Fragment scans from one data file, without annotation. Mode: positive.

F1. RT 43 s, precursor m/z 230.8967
158.9377:100 124.1021:83 107.0736:64 140.9288:59 148.0998:48 172.1040:29 127.8959:27 213.1214:26 189.1447:22 128.9601:21 149.0824:19 116.9622:18 119.9663:17 190.1243:16

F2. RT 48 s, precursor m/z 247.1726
124.1009:100 148.1005:23 107.0723:23 143.9359:17 136.0746:14 180.9525:11 125.1051:10 172.9373:10 196.9489:10 161.0833:10 206.9242:9 163.9547:8 133.9415:8 134.9665:8

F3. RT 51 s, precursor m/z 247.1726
124.1015:100 148.0992:37 149.0992:26 107.0764:25 223.9372:15 165.1278:14 155.8996:12 145.9020:12 189.1146:12 136.0770:11 188.9275:10 220.9206:10 84.9784:9 169.9889:9

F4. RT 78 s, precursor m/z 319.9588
304.8038:100 136.0744:83 286.8002:76 288.8108:25 148.0744:24 178.0809:20 230.9018:18 314.8052:13 198.9425:11 119.0489:11 221.8963:11 302.8078:11 287.8196:10 177.0786:10

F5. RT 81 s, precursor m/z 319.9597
304.8046:100 136.0738:87 286.7976:42 148.0735:17 178.0817:16 230.8909:15 302.8145:14 288.8123:12 248.0865:12 270.8008:10 137.0677:10 119.0498:8 201.8658:8 224.8419:8

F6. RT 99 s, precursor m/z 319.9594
304.8052:100 136.0747:65 286.7966:61 148.0723:25 288.8177:18 248.0860:17 302.8002:14 177.0759:13 303.7989:12 259.9120:12 305.8047:10 179.9964:9 205.8889:9 206.9582:9

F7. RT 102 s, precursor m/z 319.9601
304.8029:100 136.0755:98 286.7974:50 248.0855:29 302.8093:23 148.0765:18 288.8113:17 178.0835:16 284.7992:13 119.0577:10 177.0771:10 217.9320:9 232.9467:9 267.9504:9

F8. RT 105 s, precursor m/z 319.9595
304.8053:100 286.7932:70 288.8109:37 136.0760:34 177.0719:21 303.7947:18 148.0741:17 284.7998:17 305.8159:14 223.9032:11 302.8111:11 248.0909:10 202.0835:8 137.0799:8

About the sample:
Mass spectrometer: micrOTOF-Q II
Run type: blank
Data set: Determinants of Chagas disease progression
